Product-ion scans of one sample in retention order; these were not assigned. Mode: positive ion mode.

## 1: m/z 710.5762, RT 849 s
	x=516.579 y=66
	x=534.634 y=41
	x=674.656 y=86
	x=675.593 y=43
	x=692.614 y=1000
	x=693.549 y=210
	x=710.580 y=190

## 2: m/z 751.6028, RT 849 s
	x=245.168 y=32
	x=535.435 y=34
	x=691.775 y=36
	x=693.592 y=869
	x=694.787 y=37
	x=705.652 y=44
	x=706.777 y=53
	x=715.638 y=160
	x=719.752 y=88
	x=732.794 y=158
	x=733.604 y=1000
	x=734.637 y=65

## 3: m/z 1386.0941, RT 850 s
	x=449.223 y=94
	x=466.439 y=46
	x=580.565 y=112
	x=665.535 y=40
	x=693.608 y=1000
	x=1050.181 y=32
	x=1065.844 y=32
	x=1160.011 y=50
	x=1331.953 y=33
	x=1350.140 y=36
	x=1354.216 y=57
	x=1367.933 y=348
	x=1369.027 y=35

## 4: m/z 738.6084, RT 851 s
	x=132.102 y=167
	x=184.073 y=59
	x=199.180 y=371
	x=200.164 y=140
	x=227.175 y=220
	x=231.170 y=60
	x=245.185 y=1000
	x=336.289 y=63
	x=380.315 y=82
	x=421.378 y=600
	x=449.373 y=706
	x=466.399 y=122
	x=467.384 y=109
	x=534.461 y=65

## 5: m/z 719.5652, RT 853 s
	x=245.128 y=105
	x=358.240 y=76
	x=475.397 y=84
	x=588.443 y=139
	x=606.459 y=1000
	x=691.536 y=44
	x=701.578 y=96

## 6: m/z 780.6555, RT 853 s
	x=409.307 y=38
	x=516.507 y=40
	x=693.532 y=703
	x=722.551 y=80
	x=744.699 y=133
	x=748.573 y=71
	x=762.648 y=1000
	x=763.687 y=53

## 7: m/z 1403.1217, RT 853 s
	x=546.805 y=152
	x=564.582 y=258
	x=856.464 y=112
	x=977.810 y=149
	x=1063.115 y=143
	x=1245.887 y=123
	x=1329.891 y=225
	x=1333.827 y=157
	x=1335.253 y=292
	x=1353.526 y=118
	x=1366.941 y=173
	x=1384.450 y=367
	x=1385.098 y=1000
	x=1386.085 y=390

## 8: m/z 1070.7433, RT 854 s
	x=592.354 y=81
	x=625.423 y=45
	x=643.373 y=408
	x=657.443 y=87
	x=661.382 y=1000
	x=675.482 y=246
	x=887.679 y=34
	x=905.722 y=57
	x=1052.736 y=380
	x=1053.776 y=41

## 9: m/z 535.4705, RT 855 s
	x=219.121 y=67
	x=237.185 y=246
	x=293.235 y=48
	x=341.172 y=85
	x=343.155 y=112
	x=399.303 y=112
	x=411.224 y=125
	x=461.472 y=75
	x=465.292 y=58
	x=466.314 y=46
	x=467.304 y=1000
	x=479.400 y=52
	x=499.519 y=49
	x=517.394 y=374

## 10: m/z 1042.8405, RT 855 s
	x=696.679 y=26
	x=731.601 y=19
	x=930.839 y=24
	x=943.638 y=18
	x=974.609 y=23
	x=982.898 y=36
	x=987.583 y=19
	x=998.499 y=24
	x=1006.903 y=68
	x=1010.786 y=41
	x=1011.757 y=27
	x=1024.855 y=380
	x=1025.947 y=65
	x=1042.832 y=1000

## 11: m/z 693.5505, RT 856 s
	x=227.145 y=32
	x=245.167 y=171
	x=358.272 y=102
	x=449.384 y=76
	x=562.495 y=158
	x=579.918 y=97
	x=580.530 y=1000
	x=665.563 y=37
	x=675.618 y=53

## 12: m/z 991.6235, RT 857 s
	x=311.086 y=149
	x=424.235 y=205
	x=479.399 y=147
	x=497.392 y=83
	x=513.352 y=1000
	x=642.493 y=301
	x=660.510 y=240
	x=789.533 y=341
	x=807.545 y=324
	x=902.641 y=323
	x=920.636 y=950
	x=963.714 y=656
	x=972.922 y=161
	x=973.772 y=594

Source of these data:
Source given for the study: soil microbial community
Instrument: LTQ Orbitrap Velos Pro
Time: 180 min after wet-up
Method: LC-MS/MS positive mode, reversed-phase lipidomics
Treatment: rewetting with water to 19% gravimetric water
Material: arid grassland soil
Dataset: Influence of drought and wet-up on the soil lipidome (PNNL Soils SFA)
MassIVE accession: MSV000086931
